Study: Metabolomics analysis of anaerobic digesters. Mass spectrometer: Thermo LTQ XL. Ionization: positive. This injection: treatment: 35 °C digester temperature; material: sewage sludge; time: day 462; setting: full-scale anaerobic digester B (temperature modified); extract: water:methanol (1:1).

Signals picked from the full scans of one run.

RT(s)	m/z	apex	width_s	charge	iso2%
558	200.027	9.9e3	6	-	-
559	112.895	2.4e4	39	-	-
559	179.035	2.1e4	22	-	-
559	319.136	1.3e4	14	-	-
559	60.349	1.0e4	79	-	-
559	208.044	1.0e4	20	-	-
559	345.170	9.0e3	5	-	-
560	206.046	2.0e4	27	-	-
560	183.047	1.0e4	8	-	-
560	391.284	9.8e3	16	-	-
560	158.996	9.0e4	64	-	-
560	326.066	2.8e4	19	-	-
560	204.141	2.4e4	25	-	-
560	321.131	1.2e4	8	-	-
560	182.031	1.0e4	13	-	-
561	268.097	2.9e4	13	-	-
561	202.969	1.1e4	21	-	-
561	363.162	1.1e4	16	-	-
562	165.109	4.5e4	4	-	-
562	325.073	3.3e4	9	-	-
562	286.106	2.4e4	15	-	-
562	254.157	9.2e3	33	-	-
563	336.253	5.6e4	12	1	-
563	179.048	2.2e4	23	-	-
563	223.108	9.1e3	7	-	-
564	176.139	1.0e5	25	1	-
564	182.081	4.9e4	13	-	-
564	278.955	2.9e4	45	-	-
564	524.305	1.0e4	31	-	-
565	256.973	2.9e4	45	-	-
565	379.136	1.6e4	22	-	-
566	81.988	4.3e4	34	-	-
566	325.072	3.8e4	5	-	-
566	455.348	1.1e4	47	-	-
566	665.416	8.2e3	8	-	-
567	140.001	2.7e5	15	-	-
567	150.058	4.3e4	13	-	-
567	218.943	1.9e4	41	-	-
567	114.892	1.1e4	37	-	-
567	80.993	1.1e4	52	-	-
568	170.128	1.1e5	23	-	-
568	118.086	1.1e5	28	-	-
568	286.120	2.5e4	25	-	-
568	112.896	1.8e4	4	-	-
568	241.049	1.3e4	63	-	-
568	286.128	1.0e4	13	-	-
568	224.070	8.8e3	15	-	-
569	60.044	3.1e5	4	-	-
569	286.107	2.6e4	13	-	-
569	611.354	1.4e4	16	-	-
569	77.071	9.8e3	20	-	-
569	288.191	1.3e4	16	-	-
569	320.181	1.1e4	11	-	-
569	158.985	1.1e4	25	-	-
569	237.090	9.8e3	30	-	-
569	200.027	9.3e3	16	-	-
570	479.276	2.5e4	55	1	-
570	104.107	1.5e4	36	-	-
570	286.100	9.9e3	8	-	-
570	96.922	9.2e3	4	-	-
570	222.152	8.1e3	16	-	-
571	325.072	4.8e4	4	-	-
571	112.895	3.1e4	21	-	-
571	398.002	1.2e4	19	-	-
571	289.113	1.2e4	20	-	-
571	423.162	1.2e4	19	-	-
572	287.036	3.1e4	12	-	-
572	256.964	1.5e4	46	-	-
573	158.012	3.4e4	56	-	-
573	204.016	1.6e4	41	-	-
573	406.202	1.1e4	14	-	-
573	378.321	9.7e3	9	-	-
574	60.044	3.6e5	8	-	-
574	196.952	1.2e5	54	-	-
574	348.053	1.5e4	21	-	-
574	183.047	1.5e4	7	-	-
574	315.031	1.0e4	21	-	-
574	254.157	9.9e3	5	-	-
574	288.120	9.0e3	5	-	-
575	74.096	1.2e5	71	-	-
575	324.992	9.7e3	13	-	-
576	178.125	3.1e4	40	-	-
576	338.967	1.4e4	59	-	-
576	304.063	1.3e4	16	-	-
576	430.302	1.3e4	11	-	-
577	120.966	2.2e5	47	-	-
577	218.033	4.3e4	55	-	-
577	523.302	3.1e4	29	-	-
577	384.082	2.4e4	24	-	-
577	222.005	2.3e4	38	-	-
577	212.086	2.1e4	24	-	-
577	334.073	8.9e3	10	-	-
577	198.950	8.1e3	18	-	-
577	138.938	4.1e4	31	-	-
577	326.067	3.7e4	22	-	-
577	364.284	2.3e4	9	-	-
577	382.028	1.3e4	22	-	-
577	223.074	1.2e4	21	-	-
577	243.287	8.3e3	9	-	-
578	219.017	1.0e5	39	-	-
578	286.125	1.3e4	9	-	-
579	136.940	4.1e5	28	-	-
579	165.109	9.7e4	17	-	-
579	219.134	7.0e4	18	-	-
579	294.929	2.5e4	43	-	-
579	316.985	2.2e4	28	-	-
579	145.108	1.9e4	8	-	-
579	364.091	1.3e4	14	-	-
579	362.025	1.3e4	14	-	-
579	398.002	1.3e4	17	-	-
579	346.051	1.0e4	21	-	-
579	158.986	1.0e4	6	-	-
580	60.044	3.9e5	7	-	-
580	260.044	2.4e4	48	-	-
580	330.042	1.6e4	24	-	-
580	290.171	1.5e4	16	-	-
581	74.096	1.1e5	5	-	-
581	463.302	1.6e4	16	-	-
581	105.042	1.6e4	14	-	-
582	96.921	1.9e4	43	-	-
582	435.251	1.2e4	9	-	-
583	268.097	2.7e4	7	-	-
583	274.176	1.2e4	16	-	-
583	199.180	8.9e3	18	-	-
583	286.254	8.0e3	21	-	-
584	60.044	3.8e5	4	-	-
584	309.099	2.4e4	25	-	-
584	240.999	2.4e4	56	-	-
584	164.115	1.4e4	15	-	-
584	511.214	1.2e4	6	-	-
584	362.269	1.2e4	9	-	-
584	406.202	9.9e3	17	-	-
584	207.159	7.9e3	11	-	-
585	203.139	1.1e5	12	1	-
585	567.328	2.3e4	44	-	-
585	284.085	1.2e4	38	-	-
585	98.975	1.1e4	7	-	-
585	324.060	8.2e3	9	-	-
586	192.141	7.7e4	50	-	-
586	435.250	1.6e4	61	-	-
586	507.328	9.1e3	10	-	-
586	311.096	8.9e3	19	-	-
586	166.113	8.3e3	9	-	-
586	118.086	3.8e5	4	-	-
586	199.039	3.4e4	82	-	-
586	164.116	1.7e4	8	-	-
586	286.098	1.4e4	13	-	-
586	262.981	1.3e4	23	-	-
586	266.157	1.0e4	27	-	-
587	370.295	1.0e4	21	-	-
588	104.992	7.2e4	29	-	-
588	304.187	1.0e4	14	-	-
588	221.095	9.1e3	9	-	-
589	117.113	1.2e4	12	-	-
590	189.123	4.3e4	14	-	-
590	343.003	2.3e4	14	-	-
590	354.040	1.4e4	13	-	-
591	180.978	5.0e4	59	-	-
591	202.969	1.2e4	10	-	-
592	270.093	1.1e4	9	-	-
592	153.090	1.1e4	7	-	-
592	166.113	9.3e3	13	-	-
592	155.154	8.4e3	8	-	-
593	332.058	2.5e5	14	1	9
593	305.047	1.0e5	13	1	12
593	322.073	6.7e4	13	-	-
593	316.063	3.6e4	13	-	-
593	299.036	1.5e4	13	-	-
593	205.118	1.2e4	20	-	-
593	243.287	9.9e3	11	-	-
593	200.019	8.8e3	13	-	-
594	224.070	3.4e4	13	-	-
594	370.014	2.8e4	14	-	-
594	260.160	2.7e4	18	-	-
594	177.142	2.1e4	8	-	-
594	88.075	9.6e4	76	-	-
594	101.071	7.5e4	44	-	-
594	72.080	1.6e4	18	-	-
594	98.975	1.3e4	11	-	-
594	507.327	1.1e4	10	-	-
594	183.047	9.5e3	19	-	-
595	349.084	3.9e4	10	-	-
595	269.100	1.2e4	7	-	-
595	144.982	1.1e4	53	-	-
595	222.152	1.0e4	17	-	-
595	286.096	9.4e3	7	-	-
595	81.044	8.4e3	11	-	-
596	308.095	3.7e5	32	1	5
596	122.964	1.4e4	8	-	-
596	391.284	1.3e4	14	-	-
596	611.355	1.2e4	13	-	-
596	165.013	1.1e4	5	-	-
596	480.279	1.0e4	17	-	-
597	247.057	3.8e4	7	-	-
597	156.042	1.3e4	8	-	-
598	60.044	4.0e5	18	-	-
598	246.145	1.9e4	10	-	-
598	104.107	1.3e4	5	-	-
598	158.985	1.2e4	17	-	-
598	202.155	1.1e4	5	-	-
598	524.305	1.0e4	9	-	-
598	593.201	9.9e3	28	-	-
598	327.029	9.8e3	13	-	-
599	305.063	2.7e5	3	-	-
599	165.109	2.3e5	9	-	-
599	263.178	1.1e5	4	-	-
599	281.189	5.8e4	5	-	-
599	449.217	5.1e4	4	-	-
599	146.094	2.0e4	12	-	-
599	115.086	1.3e4	3	-	-
600	144.101	2.3e4	5	-	-
600	330.151	1.5e4	4	-	-
601	401.036	1.3e4	30	-	-
602	303.101	2.6e4	7	-	-
602	303.032	1.3e4	11	-	-
602	83.060	9.3e3	24	-	-
603	605.127	2.5e5	11	1	-
603	342.025	1.6e4	9	-	-
603	324.085	1.3e4	5	-	-
604	622.154	4.0e5	11	1	12
604	304.063	4.2e4	9	-	-
604	307.059	2.6e4	14	-	-
604	630.668	2.3e4	5	-	-
604	458.347	2.2e4	30	-	-
604	362.105	1.3e4	12	-	-
605	370.295	2.0e4	22	-	-
605	279.159	1.7e4	30	-	-
606	303.084	4.6e4	22	-	-
606	607.123	3.5e4	12	-	-
606	114.091	1.6e4	35	-	-
606	82.096	1.0e4	9	-	-
607	303.057	1.0e5	11	-	-
607	320.083	5.1e4	6	-	-
607	286.107	2.1e4	6	-	-
607	303.102	2.1e4	7	-	-
607	151.096	1.4e4	9	-	-
607	613.640	1.2e4	12	-	-
607	79.839	8.2e3	6	-	-
608	303.076	1.6e5	11	-	-
608	320.102	6.2e4	5	-	-
608	268.103	6.1e4	30	-	-
608	303.081	4.4e4	15	-	-
608	286.106	4.2e4	7	-	-
608	286.122	3.9e4	20	-	-
608	268.097	3.7e4	23	-	-
608	303.143	2.6e4	18	-	-
608	414.321	2.1e4	23	-	-
608	319.928	1.2e4	13	-	-
608	306.075	1.1e4	17	-	-
609	303.053	5.8e4	12	-	-
609	321.090	3.4e4	17	-	-
609	643.084	2.2e4	24	-	-
609	320.109	2.1e4	15	-	-
609	320.078	2.0e4	10	-	-
610	303.096	2.4e4	15	-	-
610	289.113	2.0e4	36	-	-
610	343.023	1.5e4	10	-	-
610	303.050	4.8e4	12	-	-
610	320.074	2.2e4	5	-	-
610	320.116	2.0e4	7	-	-
610	303.097	1.7e4	10	-	-
610	270.094	1.2e4	17	-	-
610	286.254	8.7e3	10	-	-
611	60.044	3.4e5	5	-	-
611	165.109	1.5e5	4	-	-
611	502.373	2.7e4	27	-	-
611	546.398	1.8e4	15	-	-
611	361.121	1.5e4	19	-	-
611	590.425	1.1e4	20	-	-
612	119.089	2.4e4	20	-	-
612	197.059	2.3e4	23	-	-
612	382.041	2.0e4	31	-	-
613	303.077	9.2e4	10	-	-
613	164.106	6.9e4	4	-	-
613	286.120	5.1e4	28	-	-
613	286.106	4.7e4	8	-	-
614	342.027	3.0e4	28	-	-
614	571.166	8.6e3	12	-	-
615	60.044	3.8e5	4	-	-
615	123.091	1.2e5	12	-	-
615	189.123	5.3e4	15	-	-
615	229.154	2.6e4	10	-	-
615	150.094	1.6e4	29	-	-
615	164.140	1.3e4	14	-	-
615	165.116	1.3e4	18	-	-
615	222.112	1.2e4	13	-	-
616	64.015	2.2e5	7	-	-
616	325.073	2.9e4	9	-	-
616	343.019	2.2e4	20	-	-
616	164.080	1.3e4	12	-	-
617	570.163	3.9e4	28	-	-
617	553.208	1.3e4	10	-	-
617	166.114	1.1e4	28	-	-
617	330.151	1.5e4	16	-	-
617	286.127	1.3e4	18	-	-
618	64.015	3.1e5	3	-	-
618	158.996	4.1e4	17	-	-
618	164.119	1.6e4	14	-	-
618	77.071	1.1e4	16	-	-
618	286.094	9.0e3	12	-	-
619	165.113	3.8e5	16	1	-
619	165.109	2.7e5	9	1	-
619	166.106	1.6e5	15	-	-
619	164.106	5.9e4	6	-	-
619	164.114	2.3e4	21	-	-
620	341.023	4.2e5	29	-	-
620	287.117	3.4e5	60	1	-
620	288.110	1.8e5	59	-	-
620	449.216	8.0e4	10	1	-
620	286.107	4.7e4	12	-	-
620	277.052	4.5e4	12	-	-
620	343.019	3.2e4	8	-	-
620	164.116	2.9e4	13	-	-
620	59.061	2.6e4	8	-	-
620	60.063	1.8e4	22	-	-
620	226.122	1.7e4	12	-	-
620	344.175	1.7e4	8	-	-
620	118.088	1.6e4	4	-	-
620	260.044	1.2e4	23	-	-
620	306.264	1.0e4	19	-	-
620	83.060	8.5e3	12	-	-
621	64.015	3.1e5	5	-	-
621	479.276	1.6e4	19	-	-
621	364.091	1.4e4	10	-	-
621	611.354	1.4e4	9	-	-
621	571.219	1.3e4	8	-	-
621	260.161	1.3e4	9	-	-
621	286.098	1.3e4	14	-	-
622	60.044	4.0e5	10	-	-
622	263.178	7.3e4	8	-	-
622	178.125	2.9e4	16	-	-
622	378.979	2.2e4	11	-	-
622	567.328	1.4e4	13	-	-
622	158.985	8.0e3	9	-	-
623	309.098	1.9e4	7	-	-
623	146.099	1.0e4	7	-	-
623	288.121	9.6e3	12	-	-
624	123.091	1.6e5	10	1	-
624	281.189	5.6e4	9	-	-
624	212.086	1.8e4	22	-	-
624	242.087	1.6e4	36	-	-
624	246.145	1.3e4	16	-	-
624	324.064	1.2e4	4	-	-
624	268.085	9.8e3	9	-	-
624	451.214	8.8e3	12	-	-
625	176.139	2.6e5	10	1	-
625	116.070	6.8e4	7	-	-
625	101.071	6.0e4	19	-	-
625	246.206	5.0e4	11	-	-
625	286.122	4.1e4	18	-	-
625	609.175	3.3e4	10	-	-
625	170.128	3.1e4	11	-	-
625	204.141	2.2e4	12	-	-
625	523.302	1.9e4	10	-	-
625	138.938	1.4e4	9	-	-
625	214.084	1.1e4	4	-	-
625	167.110	1.1e4	17	-	-
625	435.251	8.3e3	5	-	-
625	104.992	8.2e4	4	-	-
625	136.940	7.9e4	12	-	-
625	140.001	7.6e4	14	-	-
625	192.141	5.8e4	19	-	-
625	218.033	3.2e4	11	-	-
625	132.101	1.8e4	17	-	-
625	158.012	1.6e4	12	-	-
625	104.107	1.4e4	21	-	-
625	266.157	1.1e4	8	-	-
626	104.992	3.0e5	5	-	-
626	181.028	6.8e4	14	-	-
626	219.017	4.3e4	20	-	-
626	81.988	3.7e4	13	-	-
626	196.952	3.1e4	9	-	-
626	199.039	2.2e4	11	-	-
626	316.985	7.9e3	5	-	-
627	278.955	1.4e4	4	-	-
627	59.061	1.0e4	6	-	-
628	60.044	3.6e5	11	-	-
628	363.006	4.8e4	11	-	-
628	96.921	1.5e4	6	-	-
629	463.302	2.7e4	11	-	-
629	122.964	2.5e4	7	-	-
629	419.277	2.2e4	34	-	-
629	218.943	1.9e4	6	-	-
630	309.099	2.2e5	7	1	-
630	593.201	1.6e5	4	1	-
630	310.092	1.4e5	6	-	-
630	180.978	1.0e5	8	-	-
630	308.103	3.1e4	4	-	-
630	551.354	1.5e4	4	-	-
631	347.032	1.9e5	8	1	10
631	140.068	1.7e5	10	-	-
631	156.042	3.1e4	11	-	-
631	450.650	2.5e4	5	-	-
631	366.054	1.9e4	4	-	-
631	360.958	1.6e4	4	-	-
632	287.117	6.7e4	5	-	-
632	308.088	3.0e4	8	-	-
633	391.102	1.8e4	4	-	-
633	121.974	1.4e4	4	-	-
633	369.014	6.9e4	11	-	-
